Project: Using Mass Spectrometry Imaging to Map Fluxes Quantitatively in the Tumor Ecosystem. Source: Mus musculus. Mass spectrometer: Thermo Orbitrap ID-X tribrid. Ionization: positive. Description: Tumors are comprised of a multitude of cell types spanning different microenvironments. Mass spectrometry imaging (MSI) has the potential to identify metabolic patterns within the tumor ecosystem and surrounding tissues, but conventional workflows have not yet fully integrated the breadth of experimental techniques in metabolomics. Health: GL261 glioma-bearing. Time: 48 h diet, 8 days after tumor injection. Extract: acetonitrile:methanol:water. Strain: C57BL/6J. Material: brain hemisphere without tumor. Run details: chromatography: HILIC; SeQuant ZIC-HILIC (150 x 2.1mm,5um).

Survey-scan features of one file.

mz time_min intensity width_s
255.131 7.60 1.3e4 8
311.074 7.60 1.0e4 8
142.948 7.60 8.8e3 13
164.930 7.60 6.6e3 10
406.168 7.60 6.5e3 13
226.085 7.60 5.4e3 11
276.930 7.60 3.5e3 13
268.104 7.63 2.2e4 61
233.144 7.63 1.9e4 8
223.075 7.63 1.6e4 11
595.065 7.63 1.4e4 10
589.106 7.63 8.3e3 10
145.105 7.63 8.0e3 10
278.994 7.63 6.7e3 10
118.086 7.63 5.4e3 59
118.123 7.63 4.2e3 17
276.155 7.63 3.6e3 15
402.154 7.63 3.6e3 13
194.117 7.63 3.6e3 55
364.056 7.66 4.1e4 11
590.109 7.66 2.8e4 11
413.036 7.66 2.6e4 11
144.100 7.66 2.3e4 8
414.040 7.66 2.0e4 10
412.033 7.66 1.7e4 11
411.030 7.66 1.3e4 10
587.099 7.66 1.3e4 8
103.131 7.66 1.2e4 30
104.069 7.66 1.1e4 62
410.026 7.66 9.9e3 8
422.036 7.66 9.2e3 15
219.134 7.66 9.0e3 10
74.096 7.66 7.8e3 26
596.129 7.66 7.7e3 10
594.123 7.66 7.6e3 8
584.089 7.66 7.3e3 10
597.132 7.66 6.6e3 11
598.136 7.66 6.5e3 10
573.083 7.66 6.1e3 8
586.096 7.66 5.9e3 8
106.086 7.66 5.6e3 23
409.023 7.66 5.5e3 8
179.048 7.66 5.2e3 15
408.020 7.66 4.8e3 8
88.111 7.69 3.3e4 25
588.102 7.69 9.1e3 10
595.126 7.69 7.0e3 10
116.071 7.69 7.0e3 27
89.115 7.69 6.1e3 17
129.102 7.69 3.3e3 15
152.107 7.69 3.1e3 17
367.075 7.72 7.6e4 10
171.113 7.72 5.9e4 127
732.140 7.72 3.4e4 10
294.140 7.72 1.9e4 10
130.159 7.72 1.8e4 15
295.143 7.72 1.5e4 10
121.086 7.72 1.1e4 26
293.137 7.72 1.1e4 8
155.067 7.72 1.0e4 10
103.075 7.72 8.4e3 55
754.122 7.72 8.0e3 8
540.029 7.72 7.1e3 8
109.076 7.72 5.7e3 46
506.006 7.72 5.6e3 8
505.084 7.72 5.5e3 10
522.009 7.72 5.2e3 10
276.144 7.72 5.2e3 130
126.055 7.72 4.8e3 55
126.066 7.72 4.5e3 57
270.148 7.72 4.5e3 36
154.061 7.72 3.8e3 17
105.070 7.72 2.7e3 21
391.064 7.76 5.3e4 11
372.092 7.76 4.9e4 10
727.124 7.76 2.9e4 10
442.043 7.76 2.9e4 11
173.478 7.76 2.4e4 47
80.049 7.76 2.1e4 21
373.095 7.76 2.1e4 10
154.063 7.76 1.7e4 10
390.061 7.76 1.3e4 10
132.056 7.76 1.1e4 10
464.025 7.76 1.1e4 11
447.060 7.76 1.0e4 11
749.105 7.76 9.4e3 8
389.057 7.76 7.9e3 11
89.060 7.76 7.3e3 33
86.096 7.76 6.7e3 46
106.052 7.76 6.4e3 19
730.133 7.76 6.3e3 8
413.046 7.76 6.1e3 8
199.180 7.76 5.9e3 47
665.583 7.76 5.8e3 57
394.074 7.76 5.0e3 10
469.041 7.76 4.6e3 10
159.113 7.76 3.2e3 34
144.065 7.76 3.1e3 23
133.060 7.79 2.2e4 23
108.084 7.79 1.7e4 8
408.029 7.79 1.4e4 11
432.112 7.79 1.4e4 10
145.134 7.79 1.3e4 74
91.057 7.79 1.1e4 21
431.109 7.79 9.3e3 13
87.044 7.79 9.1e3 17
402.021 7.79 8.8e3 11
427.095 7.79 7.5e3 10
203.139 7.79 6.0e3 57
430.105 7.79 5.9e3 10
543.100 7.79 4.8e3 10
434.118 7.79 4.5e3 10
147.113 7.79 3.9e3 36
154.086 7.79 3.8e3 21
193.133 7.79 3.8e3 19
252.144 7.79 3.1e3 36
157.080 7.82 1.9e4 25
346.126 7.82 1.3e4 13
170.092 7.82 9.7e3 15
151.070 7.82 9.5e3 8
72.081 7.82 6.5e3 13
232.140 7.82 6.3e3 15
97.076 7.82 4.8e3 23
276.196 7.82 4.7e3 104
157.074 7.82 4.6e3 40
124.076 7.82 2.9e3 19
156.075 7.88 6.0e4 53
123.055 7.88 4.8e4 138
83.060 7.88 3.4e4 49
283.019 7.88 3.2e4 12
93.045 7.88 2.7e4 29
105.045 7.88 2.3e4 86
158.154 7.88 1.8e4 40
106.086 7.88 1.8e4 17
220.925 7.88 1.4e4 19
95.060 7.88 1.3e4 38
88.076 7.88 9.3e3 19
261.033 7.88 8.4e3 13
164.930 7.88 6.7e3 15
160.097 7.88 5.2e3 53
300.891 7.88 4.6e3 12
115.123 7.88 3.7e3 29
281.116 7.91 7.7e4 12
280.113 7.91 5.9e4 8
279.110 7.91 2.9e4 10
710.222 7.91 2.0e4 23
243.074 7.91 2.0e4 12
278.125 7.91 1.6e4 15
277.103 7.91 1.5e4 8
151.070 7.91 1.5e4 21
621.194 7.91 1.5e4 10
153.077 7.91 1.3e4 13
114.091 7.91 1.3e4 57
307.112 7.91 1.2e4 8
74.096 7.91 1.1e4 12
278.106 7.91 1.1e4 10
305.001 7.91 1.1e4 12
123.964 7.91 1.0e4 64
306.108 7.91 1.0e4 8
339.014 7.91 9.1e3 12
304.102 7.91 7.8e3 8
305.105 7.91 7.8e3 8
360.996 7.91 7.7e3 10
123.100 7.91 7.6e3 40
309.118 7.91 7.4e3 8
265.056 7.91 6.9e3 13
89.051 7.91 6.2e3 17
89.115 7.91 6.0e3 10
320.109 7.91 5.9e3 8
267.057 7.91 5.6e3 13
375.115 7.91 5.2e3 8
128.071 7.91 5.2e3 66
110.060 7.91 4.1e3 13
202.228 7.91 2.8e3 10
709.791 7.95 2.2e4 29
621.445 7.95 1.6e4 21
263.087 7.95 1.5e4 10
512.016 7.95 1.3e4 12
511.013 7.95 1.2e4 12
827.922 7.95 9.2e3 23
115.087 7.95 7.0e3 27
100.076 7.95 7.0e3 31
516.030 7.95 6.9e3 8
72.081 7.95 6.3e3 8
567.970 7.95 6.3e3 8
589.009 7.95 6.2e3 8
111.055 7.95 5.5e3 29
621.068 7.95 5.2e3 10
97.991 7.95 4.9e3 34
551.955 7.95 4.5e3 8
150.055 7.95 4.2e3 47
139.018 7.95 3.6e3 13
239.135 7.95 2.8e3 29
513.020 7.98 5.1e4 12
529.985 7.98 2.2e4 12
103.131 7.98 1.5e4 21
529.972 7.98 1.4e4 12
710.364 7.98 1.4e4 29
108.084 7.98 1.4e4 17
128.954 7.98 1.2e4 15
535.002 7.98 9.7e3 10
111.075 7.98 8.8e3 19
534.989 7.98 6.9e3 12
105.074 7.98 6.7e3 25
89.070 7.98 6.0e3 15
551.967 7.98 5.1e3 8
258.920 7.98 4.6e3 15
190.067 7.98 4.3e3 17
269.107 7.98 4.3e3 31
298.902 7.98 3.8e3 12
242.642 8.01 5.2e4 13
710.078 8.01 2.9e4 25
234.077 8.01 2.4e4 51
213.073 8.01 1.9e4 44
306.093 8.01 8.1e3 8
744.083 8.01 6.7e3 10
130.086 8.01 6.2e3 8
250.051 8.01 5.4e3 31
139.123 8.01 4.4e3 15
342.089 8.01 3.7e3 10
259.042 8.04 2.0e4 10
249.072 8.04 1.6e4 10
205.118 8.04 1.3e4 12
242.638 8.04 4.7e3 10
88.111 8.08 3.0e4 19
238.038 8.08 2.5e4 10
621.319 8.08 1.8e4 19
86.051 8.08 7.7e3 13
115.086 8.08 7.2e3 11
100.076 8.08 6.6e3 21
275.037 8.08 5.4e3 10
328.076 8.08 3.9e3 12
539.122 8.08 3.4e3 10
151.075 8.11 4.0e4 8
148.059 8.11 2.1e4 17
87.054 8.11 1.2e4 8
336.104 8.11 9.1e3 11
107.081 8.11 7.2e3 13
191.091 8.11 5.3e3 57
547.198 8.11 5.0e3 8
270.111 8.11 4.8e3 10
543.184 8.11 4.7e3 8
154.123 8.11 4.4e3 76
124.059 8.11 4.2e3 44
358.092 8.11 3.6e3 8
189.123 8.11 3.3e3 19
309.111 8.14 7.6e4 11
334.103 8.14 7.1e4 10
641.204 8.14 6.6e4 8
331.093 8.14 6.6e4 10
642.208 8.14 6.0e4 8
308.108 8.14 5.6e4 8
640.201 8.14 5.5e4 8
645.218 8.14 5.4e4 10
646.221 8.14 5.1e4 8
150.067 8.14 5.0e4 10
333.100 8.14 5.0e4 10
153.075 8.14 4.7e4 11
649.231 8.14 4.5e4 8
647.225 8.14 4.4e4 8
330.090 8.14 4.4e4 10
135.067 8.14 4.3e4 11
639.198 8.14 4.0e4 8
636.188 8.14 3.7e4 8
648.228 8.14 3.5e4 10
650.235 8.14 3.4e4 10
88.058 8.14 3.4e4 10
651.238 8.14 3.0e4 8
152.072 8.14 2.9e4 11
638.194 8.14 2.8e4 8
343.054 8.14 2.8e4 10
709.935 8.14 2.7e4 29
134.063 8.14 2.6e4 10
149.064 8.14 2.5e4 10
130.050 8.14 2.3e4 11
133.060 8.14 2.2e4 10
348.071 8.14 2.2e4 11
353.087 8.14 2.1e4 10
352.084 8.14 2.0e4 10
138.091 8.14 1.9e4 19
631.171 8.14 1.8e4 8
635.184 8.14 1.7e4 8
158.154 8.14 1.7e4 44
168.102 8.14 1.6e4 8
351.081 8.14 1.6e4 10
74.096 8.14 1.5e4 17
621.570 8.14 1.5e4 27
354.091 8.14 1.4e4 11
130.159 8.14 1.4e4 21
90.091 8.14 1.4e4 42
828.089 8.14 1.4e4 25
190.010 8.14 1.3e4 10
106.068 8.14 1.3e4 8
287.087 8.14 1.3e4 8
84.044 8.14 1.2e4 11
132.057 8.14 1.2e4 15
158.045 8.14 1.2e4 8
350.077 8.14 1.1e4 10
347.067 8.14 1.1e4 10
211.992 8.14 1.1e4 8
296.118 8.14 9.7e3 10
634.181 8.14 9.5e3 8
289.053 8.14 9.4e3 8
346.064 8.14 9.2e3 8
292.104 8.14 9.0e3 8
102.055 8.14 9.0e3 8
123.100 8.14 9.0e3 13
828.590 8.14 9.0e3 21
87.044 8.14 8.9e3 32
710.508 8.14 8.3e3 25
132.102 8.14 7.9e3 15
538.168 8.14 6.7e3 8
548.201 8.14 6.5e3 8
417.191 8.14 6.3e3 8
269.077 8.14 5.9e3 10
164.065 8.14 5.4e3 15
271.114 8.14 4.0e3 13
249.108 8.14 4.0e3 8
155.070 8.14 3.5e3 40
78.009 8.14 3.4e3 36
129.066 8.14 3.2e3 27
319.064 8.17 3.4e4 10
190.107 8.17 1.9e4 17
121.086 8.17 1.2e4 23
187.000 8.17 1.2e4 11
709.648 8.17 1.0e4 34
297.121 8.17 8.9e3 8
86.060 8.17 8.6e3 40
131.118 8.17 8.4e3 34
116.071 8.17 8.2e3 19
89.060 8.17 7.6e3 34
208.982 8.17 7.6e3 8
240.142 8.17 7.0e3 52
105.065 8.17 6.7e3 10
241.155 8.17 5.7e3 106
279.071 8.17 5.6e3 11
151.096 8.17 4.8e3 104
428.037 8.17 4.8e3 29
294.110 8.17 4.1e3 8
149.023 8.17 3.7e3 88
200.128 8.17 3.0e3 25
84.081 8.17 2.7e3 15
212.092 8.20 7.8e4 21
622.190 8.20 3.2e4 11
623.193 8.20 3.1e4 8
620.183 8.20 2.5e4 8
621.186 8.20 2.5e4 8
624.196 8.20 2.4e4 8
618.176 8.20 2.1e4 10
625.200 8.20 1.7e4 8
619.179 8.20 1.6e4 10
617.173 8.20 1.5e4 10
152.079 8.20 9.8e3 13
226.180 8.20 6.3e3 134
377.069 8.20 5.5e3 10
312.099 8.20 4.7e3 13
220.935 8.23 1.7e4 10
276.931 8.23 1.5e4 8
91.054 8.23 1.2e4 19
258.920 8.23 1.0e4 8
134.045 8.23 7.1e3 8
444.032 8.23 6.8e3 10
126.091 8.23 4.2e3 13
311.096 8.23 4.0e3 10
132.065 8.23 3.8e3 31
79.042 8.27 8.0e4 10
98.984 8.27 6.8e4 8
193.998 8.27 6.7e4 8
176.967 8.27 4.2e4 6
80.049 8.27 1.9e4 25
178.975 8.27 1.5e4 8
145.134 8.27 1.0e4 30
236.934 8.27 6.8e3 49
104.107 8.27 5.8e3 25
81.045 8.30 7.6e4 26
158.959 8.30 3.7e4 10
245.077 8.30 1.1e4 11
164.067 8.30 4.9e3 13
97.991 8.30 4.3e3 17
150.055 8.30 4.0e3 55
100.024 8.30 3.6e3 11
111.091 8.30 3.4e3 19
203.183 8.30 2.7e3 23
704.864 8.33 6.1e4 38
275.988 8.33 2.9e4 40
177.974 8.33 2.3e4 17
392.915 8.33 1.5e4 36
299.004 8.33 1.4e4 44
280.994 8.33 1.0e4 42
114.091 8.33 8.0e3 19
89.115 8.33 6.7e3 11
141.051 8.33 6.1e3 21
529.903 8.33 5.9e3 34
530.904 8.33 5.9e3 36
123.040 8.33 5.8e3 17
116.002 8.33 4.1e3 51
789.619 8.33 3.3e3 36
239.967 8.36 2.9e4 40
355.019 8.36 1.2e4 8
199.987 8.36 8.7e3 25
